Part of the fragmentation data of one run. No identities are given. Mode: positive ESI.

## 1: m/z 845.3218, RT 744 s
117.0912[33.3]
161.1197[32.1]
173.1186[52.7]
175.1337[54.6]
233.1752[40.9]
331.2112[28.6]
375.2383[30.0]
433.2766[33.3]
446.2842[33.0]
447.2954[33.5]
491.3205[33.6]
505.3354[52.9]
549.3633[50.2]
563.3775[41.9]
593.3879[28.5]
607.4044[46.4]
621.4269[34.9]
651.4340[49.4]
665.4472[56.6]
666.4503[45.9]
679.4628[35.1]
709.4763[37.0]
723.4895[64.1]
735.4869[28.4]
767.5153[46.6]
768.5155[29.1]
781.5283[40.6]
782.5366[30.7]
811.5407[28.9]
812.5479[31.5]
825.5621[41.0]
839.5711[35.5]
842.3340[33.5]
842.5784[36.4]
843.0834[33.9]
845.3237[100.0]

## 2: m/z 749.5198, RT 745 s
115.0771[45.9]
117.0915[26.4]
161.1191[23.2]
173.1180[26.5]
175.1339[22.3]
179.1135[35.6]
233.1748[40.4]
375.2299[28.6]
389.2526[33.5]
431.2851[23.1]
447.2944[48.3]
460.2956[28.8]
491.3177[31.9]
505.3322[38.6]
506.3338[27.3]
511.3287[26.4]
518.3462[22.0]
546.3533[27.7]
549.3631[25.6]
563.3767[69.0]
569.3743[30.4]
607.4000[36.2]
608.4055[32.5]
621.4163[100.0]
622.4234[24.4]
662.4487[29.8]
665.4430[40.2]
679.4592[79.6]
723.4893[26.1]
733.2808[43.1]
737.5026[44.3]
746.4940[41.1]
746.7524[73.5]
746.9993[45.0]
747.2491[26.5]
749.5151[32.8]

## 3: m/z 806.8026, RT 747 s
115.0748[21.1]
117.0901[34.8]
157.1201[24.3]
173.1181[23.9]
233.1728[28.3]
389.2488[25.7]
433.2782[33.7]
447.2898[25.9]
489.3119[21.6]
491.3156[25.4]
503.3167[20.4]
505.3349[30.6]
506.3321[24.8]
549.3606[35.9]
563.3746[29.8]
569.3682[21.3]
569.8788[20.3]
593.3841[20.5]
604.3882[20.3]
607.4001[63.2]
621.4163[29.3]
651.4265[40.8]
665.4429[44.6]
679.4586[29.1]
709.4688[34.9]
723.4839[35.2]
767.5043[20.4]
781.5255[36.2]
782.5304[29.4]
786.5259[22.3]
786.7747[34.5]
787.0276[100.0]
787.2819[43.1]
787.5276[31.7]
795.5421[20.4]
806.8058[20.4]

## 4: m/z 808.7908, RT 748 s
115.0746[23.4]
117.0918[37.3]
157.1020[30.8]
173.1171[23.8]
175.1312[34.2]
233.1754[26.6]
389.2479[29.3]
424.2714[25.2]
447.2923[41.1]
460.2949[25.2]
460.7982[25.0]
489.3145[23.9]
491.3179[26.7]
505.3333[55.1]
506.3383[26.8]
511.3322[30.1]
549.3590[41.7]
563.3726[44.9]
569.3735[25.7]
607.3991[60.0]
621.4155[40.6]
665.4446[70.6]
679.4559[42.0]
709.4668[38.6]
723.4825[50.5]
737.5008[30.2]
767.5130[32.6]
781.5275[35.6]
782.5284[26.8]
805.5621[25.5]
806.8027[35.4]
808.7901[100.0]

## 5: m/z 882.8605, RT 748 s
115.0752[24.7]
117.0898[27.5]
173.1181[36.7]
179.1153[29.8]
219.1567[26.2]
233.1743[49.6]
402.2570[24.1]
433.2762[28.4]
459.2931[24.4]
491.3184[27.8]
533.3453[24.6]
549.3612[36.4]
555.3552[23.1]
569.3652[23.5]
591.3846[30.3]
607.4047[50.7]
621.4236[29.9]
651.4294[55.5]
665.4379[45.5]
666.4496[25.2]
679.4554[34.5]
709.4666[24.5]
723.4839[31.5]
724.4860[27.8]
737.4976[29.0]
767.5078[37.4]
781.5245[26.5]
811.5372[24.1]
825.5490[31.2]
839.5717[26.4]
848.8173[49.6]
849.0702[51.1]
869.5748[35.1]
880.5999[35.4]
880.8593[32.3]
882.8588[100.0]

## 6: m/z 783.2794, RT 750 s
175.1311[68.8]
179.1161[32.2]
375.2365[31.0]
389.2484[58.3]
402.2583[34.4]
433.2763[33.8]
447.2927[44.3]
482.3090[48.3]
489.3175[44.3]
491.3202[38.2]
505.3342[75.3]
511.3352[41.9]
549.3578[58.8]
563.3751[69.2]
564.3831[32.1]
569.8761[32.8]
607.4050[53.2]
608.4064[32.3]
621.4166[87.0]
633.4207[31.7]
665.4474[70.1]
679.4603[78.7]
680.4645[47.0]
709.4705[30.3]
723.4839[54.4]
724.4830[46.7]
767.5110[45.0]
779.5513[32.6]
780.5294[35.7]
781.2924[32.6]
781.5328[100.0]
783.2795[80.3]

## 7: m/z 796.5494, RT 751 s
117.0916[23.5]
175.1328[23.5]
424.2818[24.3]
431.2781[25.8]
433.2777[36.3]
447.2907[38.8]
460.7955[20.8]
482.8179[20.2]
491.3191[29.0]
505.3351[29.6]
511.3320[25.3]
547.3522[21.0]
549.3663[23.2]
562.3727[38.5]
563.3766[67.4]
569.3729[23.3]
593.3917[22.6]
607.4010[51.8]
621.4212[36.2]
649.4200[24.3]
651.4256[26.7]
665.4413[29.9]
666.4513[22.3]
709.4715[21.1]
723.4891[32.7]
735.4769[26.7]
737.4974[43.8]
767.5117[23.0]
776.0317[38.6]
781.5252[30.4]
782.5293[28.9]
783.2675[22.5]
792.0164[30.5]
792.5623[22.0]
794.5336[28.0]
796.5537[100.0]

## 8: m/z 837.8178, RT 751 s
117.0919[16.1]
161.1196[15.2]
208.1375[14.9]
233.1752[24.4]
533.3435[17.3]
549.3651[13.8]
563.3735[14.2]
593.3924[14.5]
607.4022[19.4]
619.4158[15.1]
665.4474[30.2]
679.4628[17.5]
691.4559[15.3]
723.4904[15.7]
724.4881[14.9]
782.5358[14.1]
797.5334[24.4]
798.0319[18.8]
798.2910[18.2]
819.7935[15.0]
823.0541[29.1]
823.3092[77.5]
823.5582[77.2]
823.8109[43.2]
824.0621[18.1]
824.3082[25.0]
833.5690[18.4]
834.0646[70.9]
834.3189[100.0]
834.5673[93.7]
834.8139[72.7]
835.0740[74.7]
835.3191[15.2]
835.5392[14.1]
835.5867[16.6]
837.8182[91.0]

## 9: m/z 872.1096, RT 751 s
117.0902[62.2]
173.1160[49.9]
175.1319[44.9]
179.1173[32.2]
205.1472[33.1]
433.2814[38.8]
447.2925[34.1]
477.3060[30.7]
491.3218[44.7]
505.3369[38.7]
533.3453[37.7]
549.3608[35.9]
562.3731[34.8]
563.3801[43.6]
591.8948[57.6]
593.2752[34.8]
607.4048[49.7]
621.4205[30.9]
657.4404[49.5]
665.4434[38.1]
671.4529[35.0]
767.5225[46.8]
812.5544[40.1]
825.5674[59.6]
834.5473[31.5]
834.8268[32.6]
839.5709[42.4]
859.8271[50.1]
860.0721[33.0]
869.3521[44.0]
869.5967[82.1]
869.8515[60.4]
870.0948[78.3]
870.3281[36.3]
870.5881[100.0]
872.1111[36.8]

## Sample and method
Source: Cyanobacteria
MS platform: maXis
Dataset: Cyanobacteria Plate 32 33 34
Keywords: cyanobacterial extracts
